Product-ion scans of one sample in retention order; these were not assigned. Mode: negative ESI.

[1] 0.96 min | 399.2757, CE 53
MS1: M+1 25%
51.9075/13%
51.9371/14%
57.9232/15%
62.0844/18%
79.9578/100%
91.9913/78%
96.9613/32%

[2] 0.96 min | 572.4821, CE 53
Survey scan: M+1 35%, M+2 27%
61.9882/9%
77.1039/8%
79.9577/33%
91.9887/14%
91.9936/12%
176.1823/9%
453.7600/9%
572.4822/100%

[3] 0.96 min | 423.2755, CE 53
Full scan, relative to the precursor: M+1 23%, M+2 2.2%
56.9019/16%
79.9577/100%
80.9657/29%
91.9895/84%
96.9611/75%
97.9962/19%
98.9390/18%
136.1125/19%
172.7994/18%
301.3242/20%
366.0648/21%
391.2595/20%

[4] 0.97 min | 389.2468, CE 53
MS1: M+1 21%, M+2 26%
57.0804/11%
61.9885/14%
63.9624/28%
79.9577/100%
80.9657/31%
91.9916/44%
201.2461/14%
225.1143/14%

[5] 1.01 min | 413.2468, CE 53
79.9404/25%
79.9579/100%
91.9905/76%
188.1043/26%
315.0600/30%
360.3210/28%

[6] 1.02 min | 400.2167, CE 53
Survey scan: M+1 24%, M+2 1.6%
79.9578/100%
80.9659/4%
124.0089/59%
400.2171/17%

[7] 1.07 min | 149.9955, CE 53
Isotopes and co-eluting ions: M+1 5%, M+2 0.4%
91.9937/26%
106.0060/53%
114.9298/10%
149.9960/100%

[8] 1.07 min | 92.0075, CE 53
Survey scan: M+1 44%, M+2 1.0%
56.7081/91%
61.8391/86%
62.4928/80%
66.4745/96%
83.8646/100%

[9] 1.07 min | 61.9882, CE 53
61.9883/100%

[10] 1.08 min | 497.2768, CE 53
79.9578/100%
80.9657/10%
91.9904/6%
106.9823/11%
124.0087/4%
497.2774/77%

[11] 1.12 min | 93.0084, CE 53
63.8421/100%
75.9305/98%
86.6971/94%

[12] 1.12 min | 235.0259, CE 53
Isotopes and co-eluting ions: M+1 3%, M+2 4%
52.6354/33%
56.8393/31%
68.5671/35%
69.9748/32%
91.9900/100%
181.2263/35%

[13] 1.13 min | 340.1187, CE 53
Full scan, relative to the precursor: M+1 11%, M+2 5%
61.9883/100%
91.9882/3%

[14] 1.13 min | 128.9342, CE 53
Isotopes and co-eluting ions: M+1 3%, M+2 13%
84.9437/100%
96.1787/12%
123.0613/13%

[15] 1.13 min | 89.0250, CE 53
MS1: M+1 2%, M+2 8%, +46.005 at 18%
58.1422/7%
89.0251/100%

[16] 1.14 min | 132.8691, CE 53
60.9678/10%
91.9891/21%
91.9939/19%
116.9219/14%
124.9093/11%
132.8691/100%

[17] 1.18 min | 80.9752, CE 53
50.4483/78%
52.4112/98%
54.2202/100%
61.4515/90%

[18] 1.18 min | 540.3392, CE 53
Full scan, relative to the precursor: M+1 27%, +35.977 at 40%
52.9906/67%
127.0365/86%
452.9211/100%
515.8708/94%

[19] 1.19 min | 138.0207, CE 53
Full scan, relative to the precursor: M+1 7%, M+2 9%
91.9886/46%
108.0231/85%
112.9554/22%
138.0211/100%

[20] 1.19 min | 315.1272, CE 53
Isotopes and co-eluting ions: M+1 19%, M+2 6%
67.8876/5%
79.9578/86%
91.9927/8%
95.9532/100%
96.9611/46%
121.9173/6%
148.0545/14%
165.0237/8%
194.1922/7%
204.0591/6%
204.1166/8%
205.1244/7%
315.1272/22%

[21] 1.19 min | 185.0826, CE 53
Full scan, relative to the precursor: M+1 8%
58.8850/100%
91.9899/97%
127.8500/100%
135.0451/95%

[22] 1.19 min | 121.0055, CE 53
65.9988/86%
77.0121/45%
91.9913/58%
92.0276/100%
108.0228/65%

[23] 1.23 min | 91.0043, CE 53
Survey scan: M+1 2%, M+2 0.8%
59.6022/99%
80.7543/99%
85.8155/100%

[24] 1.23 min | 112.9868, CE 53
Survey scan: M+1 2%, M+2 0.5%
68.9959/100%
112.9870/4%

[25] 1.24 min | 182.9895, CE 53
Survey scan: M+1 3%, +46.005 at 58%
68.9958/100%
112.9872/33%

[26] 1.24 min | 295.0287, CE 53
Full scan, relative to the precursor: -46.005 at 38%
61.9884/41%
74.9911/22%
91.9902/47%
93.0022/30%
109.1340/11%
150.9900/54%
152.9693/100%
166.0328/12%
234.8638/11%
249.0246/24%
276.2656/13%

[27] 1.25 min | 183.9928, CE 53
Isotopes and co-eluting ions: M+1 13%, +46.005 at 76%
68.9959/100%
69.9993/53%
91.9900/4%
112.9871/13%
113.9904/21%

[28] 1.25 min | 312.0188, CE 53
61.9884/100%
73.5358/4%
91.9903/16%
104.8009/5%
144.6005/6%
161.3565/5%
237.2548/6%

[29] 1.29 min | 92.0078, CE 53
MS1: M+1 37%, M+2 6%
52.3402/93%
64.2122/100%
69.0388/91%
89.3816/97%

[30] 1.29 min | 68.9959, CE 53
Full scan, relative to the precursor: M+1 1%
52.5720/72%
53.3002/71%
57.5124/100%
58.9221/80%
60.1222/82%
65.5741/92%

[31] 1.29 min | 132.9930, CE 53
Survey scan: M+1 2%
68.9958/100%
91.9887/5%
91.9943/4%
112.9871/16%

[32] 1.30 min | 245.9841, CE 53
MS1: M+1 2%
61.9883/100%
91.9881/4%
91.9940/3%

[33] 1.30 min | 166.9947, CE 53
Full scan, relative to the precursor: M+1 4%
54.9258/10%
56.9126/9%
68.9958/100%
91.9895/29%

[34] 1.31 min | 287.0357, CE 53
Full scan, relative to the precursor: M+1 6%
59.0138/15%
68.9958/100%
91.9917/37%
93.9559/13%
98.0551/13%
112.9869/28%
120.8649/14%
190.0185/15%

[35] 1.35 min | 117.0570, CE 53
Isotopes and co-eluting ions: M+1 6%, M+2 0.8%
71.0504/85%
117.0572/100%

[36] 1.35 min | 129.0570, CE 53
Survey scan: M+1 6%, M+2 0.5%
68.8020/7%
75.8440/7%
78.8166/7%
84.9437/21%
95.9572/8%
98.1450/9%
101.2792/7%
129.0572/100%

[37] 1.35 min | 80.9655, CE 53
80.9656/100%

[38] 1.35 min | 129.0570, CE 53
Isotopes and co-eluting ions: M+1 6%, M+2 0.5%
66.2071/4%
69.0349/16%
85.0665/100%

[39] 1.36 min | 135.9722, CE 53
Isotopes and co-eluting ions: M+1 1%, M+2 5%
79.9577/9%
80.9656/46%
81.7720/4%
82.4727/4%
87.5289/4%
135.9724/100%

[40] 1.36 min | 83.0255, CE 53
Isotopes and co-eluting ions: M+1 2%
57.9950/2%
83.0256/100%

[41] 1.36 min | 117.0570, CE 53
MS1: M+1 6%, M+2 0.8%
64.0493/15%
66.0098/29%
70.9318/14%
71.0504/37%
72.0538/100%
115.0893/16%

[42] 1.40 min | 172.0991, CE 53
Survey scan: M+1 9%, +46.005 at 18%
60.0918/61%
61.8654/55%
66.2762/62%
72.7114/59%
78.8233/53%
91.9927/100%
98.5517/64%
98.6355/66%
102.4109/60%
118.8155/59%

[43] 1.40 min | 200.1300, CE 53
59.0528/48%
75.8717/52%
77.8806/57%
91.9912/100%
119.8479/56%
141.1404/57%

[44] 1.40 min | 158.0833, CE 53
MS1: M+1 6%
59.0609/4%
74.0250/100%
74.9117/4%
91.9927/8%
98.0628/6%
113.9215/5%
114.0940/8%
158.0834/17%

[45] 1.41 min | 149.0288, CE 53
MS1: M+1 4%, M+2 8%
57.0344/49%
94.9775/37%
103.0410/100%
106.0292/38%
107.1069/34%

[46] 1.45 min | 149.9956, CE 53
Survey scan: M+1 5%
50.5450/12%
73.9195/13%
84.4064/13%
106.0061/41%
149.9958/100%

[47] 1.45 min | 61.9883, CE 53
61.9883/100%

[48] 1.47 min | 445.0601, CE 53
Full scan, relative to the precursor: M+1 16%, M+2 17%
91.9933/100%
92.9848/28%
133.8852/27%
154.0075/28%
171.0165/26%
255.9329/29%
424.2520/31%
438.9638/31%

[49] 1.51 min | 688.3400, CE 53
79.9576/100%
87.1178/56%
91.9904/60%
93.0731/52%
96.9611/100%
98.9382/59%
158.0217/77%
265.8640/65%
266.7118/72%
311.1687/70%
402.8943/64%
489.7071/66%
511.1066/76%

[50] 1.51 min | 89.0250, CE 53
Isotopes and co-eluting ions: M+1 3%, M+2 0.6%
71.0141/3%
87.0095/1%
89.0252/100%

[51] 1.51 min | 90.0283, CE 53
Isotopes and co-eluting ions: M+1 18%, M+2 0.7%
68.9946/1%
72.0176/3%
88.0129/2%
90.0285/100%

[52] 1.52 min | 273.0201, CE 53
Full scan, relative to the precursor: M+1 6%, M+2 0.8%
68.9959/100%
89.0251/33%
112.9871/24%
182.9896/4%

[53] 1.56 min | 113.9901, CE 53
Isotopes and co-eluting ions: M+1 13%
54.9014/14%
68.9958/100%
69.9991/92%
91.9926/63%

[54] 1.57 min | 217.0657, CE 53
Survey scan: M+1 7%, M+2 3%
74.0250/100%
81.0918/4%
98.0842/4%
171.0795/16%
183.0789/6%
217.0673/8%

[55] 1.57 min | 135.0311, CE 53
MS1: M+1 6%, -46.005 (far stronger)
89.0252/100%
91.9891/4%
92.0264/4%

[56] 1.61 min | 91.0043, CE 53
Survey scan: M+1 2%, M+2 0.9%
51.4732/75%
53.0977/85%
64.8917/87%
71.8731/100%

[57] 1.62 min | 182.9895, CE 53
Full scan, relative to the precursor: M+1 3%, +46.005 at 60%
68.9958/100%
112.9871/26%

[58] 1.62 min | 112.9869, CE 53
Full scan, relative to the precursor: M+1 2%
68.9958/100%
112.9870/4%

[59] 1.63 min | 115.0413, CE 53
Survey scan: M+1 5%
68.9963/37%
91.9936/100%
115.0415/56%

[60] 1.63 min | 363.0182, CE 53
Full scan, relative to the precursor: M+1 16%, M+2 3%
78.9697/3%
156.0471/4%
158.1055/4%
165.1895/4%
167.0523/4%
183.0471/4%
187.0413/3%
195.1075/4%
211.0423/12%
239.0367/10%
240.0435/26%
249.9154/3%
268.0379/100%
283.0623/25%
363.0183/20%

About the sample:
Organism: Mus musculus
Mass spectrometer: Thermo Q Exactive Orbitrap
Preparation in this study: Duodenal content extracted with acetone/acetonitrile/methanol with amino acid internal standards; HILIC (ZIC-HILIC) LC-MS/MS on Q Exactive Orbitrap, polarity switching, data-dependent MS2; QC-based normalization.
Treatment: intracerebroventricular leptin
Time: 4 h after injection
Material: duodenum intestinal content
Dose: 3 µg per mouse
Sample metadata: chromatography: HILIC; Merck SeQuant ZIC-HILIC (150 x 2.1 mm, 5 µm)
Dataset: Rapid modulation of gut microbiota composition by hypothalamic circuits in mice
